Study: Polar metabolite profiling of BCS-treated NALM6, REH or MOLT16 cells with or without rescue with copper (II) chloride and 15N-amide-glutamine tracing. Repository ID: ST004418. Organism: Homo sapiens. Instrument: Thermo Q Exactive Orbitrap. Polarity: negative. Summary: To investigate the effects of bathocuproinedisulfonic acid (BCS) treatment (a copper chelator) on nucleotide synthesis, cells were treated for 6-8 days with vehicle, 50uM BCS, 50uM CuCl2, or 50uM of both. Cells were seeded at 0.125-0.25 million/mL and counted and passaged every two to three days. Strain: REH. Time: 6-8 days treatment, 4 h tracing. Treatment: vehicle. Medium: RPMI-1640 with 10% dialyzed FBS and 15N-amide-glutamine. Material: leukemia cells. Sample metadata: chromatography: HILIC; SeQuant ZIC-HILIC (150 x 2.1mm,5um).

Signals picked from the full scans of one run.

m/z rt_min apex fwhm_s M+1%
85.005 8.24 2.1e5 6 -
113.001 8.24 1.5e5 9 -
163.033 8.29 1.4e6 10 -
117.021 8.29 1.4e6 12 -
89.025 8.29 1.4e6 12 -
163.081 8.29 6.2e5 10 -
96.970 8.29 5.8e5 9 -
154.016 8.29 5.4e5 31 -
163.035 8.29 5.1e5 7 -
168.985 8.29 4.8e5 10 -
121.031 8.29 2.9e5 28 -
181.073 8.29 2.8e5 12 -
157.013 8.29 2.6e5 6 -
275.003 8.29 2.2e5 9 -
198.005 8.29 2.0e5 6 -
258.023 8.29 1.6e5 7 -
139.025 8.29 1.6e5 6 -
349.039 8.31 1.7e6 7 -
195.052 8.31 7.9e5 16 -
245.044 8.31 7.5e5 9 -
322.994 8.31 2.4e5 15 -
391.001 8.31 2.2e5 6 -
365.013 8.31 2.2e5 7 -
343.034 8.31 1.8e5 11 -
166.055 8.31 1.6e5 9 -
341.019 8.34 2.1e6 6 -
313.024 8.34 1.2e6 6 8
135.026 8.34 1.1e6 9 -
262.062 8.34 7.3e5 4 24
124.000 8.34 6.2e5 9 -
134.989 8.34 4.7e5 7 -
418.996 8.34 4.6e5 11 -
101.005 8.34 3.7e5 4 -
138.003 8.34 3.5e5 7 -
185.970 8.34 2.9e5 9 -
295.013 8.34 2.7e5 7 -
459.045 8.34 2.6e5 7 -
247.027 8.34 2.5e5 5 -
351.055 8.34 2.5e5 11 -
535.054 8.34 1.5e5 12 -
108.005 8.34 1.5e5 6 -
316.991 8.36 1.7e6 13 10
291.054 8.36 1.2e6 9 14
160.993 8.36 7.2e5 9 -
321.045 8.36 7.1e5 7 -
335.017 8.36 5.3e5 5 -
380.065 8.36 4.0e5 11 -
175.026 8.36 4.0e5 7 -
275.014 8.36 3.8e5 7 -
229.959 8.36 2.7e5 6 -
283.265 8.36 2.3e5 3 -
233.048 8.36 1.9e5 5 -
291.084 8.36 1.8e5 4 -
320.063 8.36 1.8e5 10 -
141.021 8.36 1.7e5 9 -
122.993 8.36 1.7e5 9 -
156.014 8.36 1.6e5 10 -
234.063 8.36 1.5e5 10 -
208.987 8.39 3.9e5 9 -
226.997 8.41 1.9e6 4 -
281.052 8.41 1.9e6 3 -
364.991 8.41 1.6e6 6 -
381.049 8.41 1.4e6 9 -
353.054 8.41 1.3e6 11 -
276.988 8.41 1.3e6 4 -
277.038 8.41 9.6e5 9 -
260.993 8.41 9.4e5 4 -
228.994 8.41 8.4e5 9 -
229.987 8.41 6.9e5 4 -
426.938 8.41 6.4e5 9 -
380.987 8.41 6.1e5 4 -
350.976 8.41 5.8e5 4 -
239.005 8.41 4.9e5 4 -
343.052 8.41 4.7e5 6 -
362.994 8.41 4.4e5 4 -
362.054 8.41 3.7e5 7 -
273.977 8.41 3.3e5 4 -
380.053 8.41 3.0e5 17 -
410.960 8.41 2.1e5 11 -
409.100 8.41 1.9e5 13 -
278.931 8.41 1.5e5 4 -
426.955 8.41 3.0e5 3 -
315.034 8.41 2.0e5 9 -
277.057 8.46 7.4e5 9 -
263.041 8.46 5.6e5 9 -
350.054 8.46 5.1e5 9 -
279.037 8.46 4.1e5 3 -
331.029 8.46 3.5e5 7 -
259.046 8.46 3.5e5 9 -
293.176 8.46 3.1e5 7 -
377.035 8.46 3.1e5 14 -
322.048 8.46 2.9e5 9 -
305.052 8.46 2.8e5 9 -
311.051 8.46 2.7e5 3 -
242.177 8.46 2.4e5 7 -
352.055 8.46 2.1e5 4 -
228.001 8.46 2.1e5 9 -
312.011 8.46 2.0e5 6 -
358.016 8.46 1.9e5 6 -
382.052 8.46 1.9e5 4 -
347.063 8.46 1.8e5 9 -
664.119 8.46 1.7e5 3 -
393.049 8.46 1.6e5 3 -
310.999 8.46 1.6e5 3 -
325.042 8.46 1.5e5 3 -
105.020 8.49 1.4e6 6 -
89.025 8.49 1.0e6 7 -
88.004 8.49 7.0e5 7 -
216.994 8.49 5.7e5 6 -
200.021 8.49 5.5e5 6 -
128.001 8.49 5.4e5 6 -
341.975 8.49 3.9e5 4 -
224.941 8.49 2.9e5 3 -
226.939 8.49 2.8e5 4 -
228.010 8.49 1.6e5 7 -
366.971 8.51 2.1e5 17 -
351.038 8.51 1.9e6 3 -
288.041 8.51 1.8e6 3 -
197.809 8.51 1.5e6 6 -
344.031 8.51 1.4e6 3 -
195.812 8.51 1.4e6 6 -
365.053 8.51 1.3e6 5 -
323.043 8.51 1.2e6 9 6
316.036 8.51 1.2e6 5 -
310.050 8.51 1.1e6 9 -
298.025 8.51 1.1e6 3 -
222.992 8.51 1.0e6 3 -
249.026 8.51 1.0e6 6 -
199.806 8.51 9.7e5 6 -
319.048 8.51 9.2e5 5 -
313.018 8.51 9.2e5 3 20
229.977 8.51 8.3e5 4 -
235.047 8.51 8.0e5 6 -
323.062 8.51 7.2e5 10 -
293.041 8.51 7.1e5 9 -
316.068 8.51 7.0e5 3 -
291.072 8.51 6.8e5 4 -
247.046 8.51 6.2e5 4 -
305.016 8.51 6.1e5 6 9
375.999 8.51 5.6e5 7 -
333.028 8.51 5.4e5 4 -
311.062 8.51 4.9e5 9 -
286.057 8.51 4.6e5 8 -
361.022 8.51 4.1e5 3 -
297.006 8.51 4.1e5 3 -
371.047 8.51 3.9e5 9 -
189.022 8.51 3.8e5 6 -
350.042 8.51 3.6e5 9 -
73.029 8.51 3.4e5 6 -
365.042 8.51 3.3e5 4 -
379.069 8.51 3.1e5 5 -
301.038 8.51 3.1e5 7 7
378.036 8.51 3.1e5 4 -
401.057 8.51 3.0e5 6 -
367.015 8.51 2.8e5 4 -
348.058 8.51 2.8e5 4 -
356.056 8.51 2.7e5 4 -
378.049 8.51 2.7e5 5 -
104.008 8.51 2.7e5 6 -
405.029 8.51 2.5e5 3 -
407.064 8.51 2.4e5 5 -
259.058 8.51 2.4e5 6 -
262.057 8.51 2.4e5 9 -
88.988 8.51 2.4e5 6 -
540.988 8.51 2.3e5 7 -
269.880 8.51 2.3e5 5 -
269.011 8.51 2.2e5 2 -
360.039 8.51 2.2e5 2 -
378.998 8.51 2.1e5 6 -
441.016 8.51 2.0e5 3 -
332.032 8.51 2.0e5 6 -
390.049 8.51 1.9e5 6 -
358.040 8.51 1.9e5 6 -
302.052 8.51 1.9e5 6 -
266.999 8.51 1.9e5 6 -
408.047 8.51 1.9e5 3 -
318.052 8.51 1.8e5 5 -
291.009 8.51 1.8e5 3 -
386.074 8.51 1.8e5 7 -
343.029 8.51 1.8e5 4 -
354.058 8.51 1.7e5 6 -
445.043 8.51 1.7e5 4 -
287.022 8.51 1.7e5 6 -
373.078 8.51 1.6e5 3 -
328.992 8.51 1.6e5 3 -
353.073 8.51 1.6e5 3 -
331.067 8.51 1.5e5 5 -
275.041 8.51 1.5e5 3 -
285.049 8.51 1.5e5 7 -
459.060 8.51 1.5e5 6 -
408.060 8.51 1.5e5 3 -
85.030 8.54 1.8e6 4 -
72.993 8.54 1.8e6 4 -
111.010 8.54 1.3e6 6 -
75.009 8.54 1.1e6 6 -
127.005 8.54 1.0e6 4 -
88.012 8.54 6.6e5 4 -
124.000 8.54 4.4e5 6 -
113.026 8.54 3.2e5 4 -
273.042 8.54 2.7e5 4 -
